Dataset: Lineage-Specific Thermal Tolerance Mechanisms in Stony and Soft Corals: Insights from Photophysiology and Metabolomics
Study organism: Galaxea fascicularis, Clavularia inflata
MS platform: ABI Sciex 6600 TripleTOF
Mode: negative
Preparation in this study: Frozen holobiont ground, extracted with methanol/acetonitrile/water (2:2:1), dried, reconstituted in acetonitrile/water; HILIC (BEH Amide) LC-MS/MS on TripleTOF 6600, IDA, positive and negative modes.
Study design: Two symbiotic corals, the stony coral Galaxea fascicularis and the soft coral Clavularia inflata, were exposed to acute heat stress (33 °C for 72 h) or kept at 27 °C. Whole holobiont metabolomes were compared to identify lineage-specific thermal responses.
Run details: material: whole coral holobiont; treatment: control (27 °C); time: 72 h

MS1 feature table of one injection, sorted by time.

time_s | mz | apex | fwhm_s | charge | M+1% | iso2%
158 | 448.284 | 1.3e6 | 11 | - | - | -
158 | 252.099 | 1.1e6 | 3 | - | - | -
158 | 220.023 | 1.0e6 | 5 | - | - | -
158 | 961.584 | 8.3e5 | 5 | - | - | -
158 | 1005.535 | 6.7e6 | 4 | 1 | 69 | 52
158 | 176.981 | 4.1e6 | 5 | - | - | -
158 | 110.281 | 3.0e6 | 3 | - | - | -
158 | 110.505 | 2.5e6 | 3 | - | - | -
158 | 168.914 | 1.9e6 | 19 | - | - | -
158 | 1015.498 | 1.4e6 | 3 | - | - | -
158 | 194.956 | 1.1e6 | 7 | - | - | -
158 | 183.042 | 8.5e5 | 13 | - | - | -
158 | 492.163 | 8.1e5 | 9 | - | - | -
159 | 110.170 | 6.0e6 | 3 | 3 | 19 | -
159 | 521.289 | 3.2e6 | 3 | - | - | -
159 | 709.304 | 3.2e6 | 10 | - | - | -
159 | 1051.483 | 2.1e6 | 3 | - | - | -
159 | 1053.490 | 1.9e6 | 3 | - | - | -
159 | 1049.476 | 1.6e6 | 3 | - | - | -
159 | 263.031 | 1.5e6 | 30 | - | - | -
159 | 185.046 | 1.2e6 | 22 | - | - | -
159 | 349.202 | 1.2e6 | 17 | - | - | -
159 | 466.148 | 1.1e6 | 3 | - | - | -
159 | 569.301 | 1.1e6 | 3 | - | - | -
159 | 386.067 | 9.1e5 | 4 | - | - | -
159 | 170.011 | 8.4e5 | 6 | - | - | -
159 | 196.843 | 7.2e5 | 7 | - | - | -
160 | 979.519 | 9.5e6 | 4 | 1 | 77 | 79
160 | 110.394 | 7.4e6 | 3 | - | - | -
160 | 549.228 | 4.0e6 | 5 | 1 | 38 | -
160 | 215.033 | 3.5e6 | 25 | - | - | -
160 | 575.226 | 3.4e6 | 5 | 1 | 41 | -
160 | 568.396 | 2.3e6 | 3 | - | - | -
160 | 243.992 | 1.7e6 | 16 | - | - | -
160 | 110.616 | 1.6e6 | 3 | - | - | -
160 | 342.119 | 1.0e6 | 15 | - | - | -
160 | 635.221 | 9.5e5 | 7 | - | - | -
160 | 238.012 | 8.5e5 | 14 | - | - | -
160 | 734.325 | 7.3e5 | 9 | - | - | -
160 | 367.115 | 4.9e6 | 9 | 1 | 22 | -
160 | 228.028 | 2.8e6 | 12 | - | - | -
160 | 384.070 | 2.0e6 | 8 | - | - | -
160 | 216.981 | 1.7e6 | 6 | - | - | -
160 | 657.140 | 1.5e6 | 10 | 1 | 59 | 55
160 | 629.210 | 1.2e6 | 3 | - | - | -
160 | 107.501 | 1.0e6 | 5 | - | - | -
160 | 347.186 | 7.9e5 | 7 | - | - | -
160 | 173.083 | 7.7e5 | 5 | - | - | -
160 | 987.532 | 7.6e5 | 9 | - | - | -
160 | 183.006 | 7.5e5 | 12 | - | - | -
160 | 96.970 | 7.4e5 | 7 | - | - | -
160 | 153.031 | 7.4e5 | 8 | - | - | -
160 | 265.024 | 7.3e5 | 7 | - | - | -
160 | 208.020 | 6.0e5 | 13 | - | - | -
161 | 525.090 | 7.4e6 | 4 | 1 | 34 | 64
161 | 107.279 | 4.9e6 | 4 | 3 | 21 | -
161 | 649.206 | 3.3e6 | 4 | 1 | 51 | 91
161 | 107.391 | 2.7e6 | 3 | - | - | -
161 | 107.727 | 2.6e6 | 3 | - | - | -
161 | 489.126 | 2.4e6 | 3 | - | - | -
161 | 270.110 | 2.2e6 | 6 | - | - | -
161 | 665.185 | 1.9e6 | 4 | - | - | -
161 | 243.099 | 1.7e6 | 6 | - | - | -
161 | 176.035 | 1.4e6 | 20 | - | - | -
161 | 577.269 | 1.3e6 | 4 | - | - | -
161 | 107.725 | 1.2e6 | 5 | - | - | -
161 | 107.836 | 1.1e6 | 3 | - | - | -
161 | 217.030 | 1.1e6 | 12 | - | - | -
161 | 759.337 | 7.1e5 | 14 | - | - | -
161 | 137.995 | 7.0e5 | 3 | - | - | -
162 | 707.307 | 8.0e6 | 10 | 1 | 42 | -
162 | 107.503 | 7.8e6 | 3 | 3 | 22 | -
162 | 705.290 | 6.5e6 | 9 | 1 | 45 | -
162 | 107.615 | 4.7e6 | 3 | - | - | -
162 | 553.269 | 3.2e6 | 4 | 1 | 40 | -
162 | 529.086 | 1.8e6 | 3 | - | - | -
162 | 206.023 | 1.8e6 | 22 | - | - | -
162 | 353.099 | 1.7e6 | 5 | - | - | -
162 | 299.010 | 1.7e6 | 4 | - | - | -
162 | 681.289 | 1.6e6 | 6 | - | - | -
162 | 687.337 | 1.5e6 | 12 | 1 | 59 | 83
162 | 710.307 | 1.4e6 | 8 | - | - | -
162 | 577.243 | 1.3e6 | 5 | - | - | -
162 | 210.041 | 1.0e6 | 47 | - | - | -
162 | 193.000 | 1.0e6 | 10 | - | - | -
162 | 261.037 | 9.8e5 | 3 | - | - | -
162 | 175.051 | 9.5e5 | 11 | - | - | -
162 | 683.305 | 8.2e5 | 5 | - | - | -
162 | 963.488 | 8.2e5 | 6 | - | - | -
162 | 161.995 | 8.0e5 | 23 | - | - | -
162 | 531.168 | 7.9e5 | 3 | - | - | -
162 | 222.018 | 7.3e6 | 20 | 1 | 11 | 35
162 | 297.013 | 4.6e6 | 5 | - | - | -
162 | 71.463 | 2.3e6 | 4 | - | - | -
162 | 1009.526 | 2.1e6 | 15 | 1 | 59 | 50
162 | 953.504 | 1.6e6 | 3 | 1 | 77 | 104
162 | 71.574 | 1.2e6 | 4 | - | - | -
162 | 515.301 | 1.1e6 | 4 | - | - | -
162 | 71.685 | 1.1e6 | 3 | - | - | -
162 | 365.197 | 7.8e5 | 15 | - | - | -
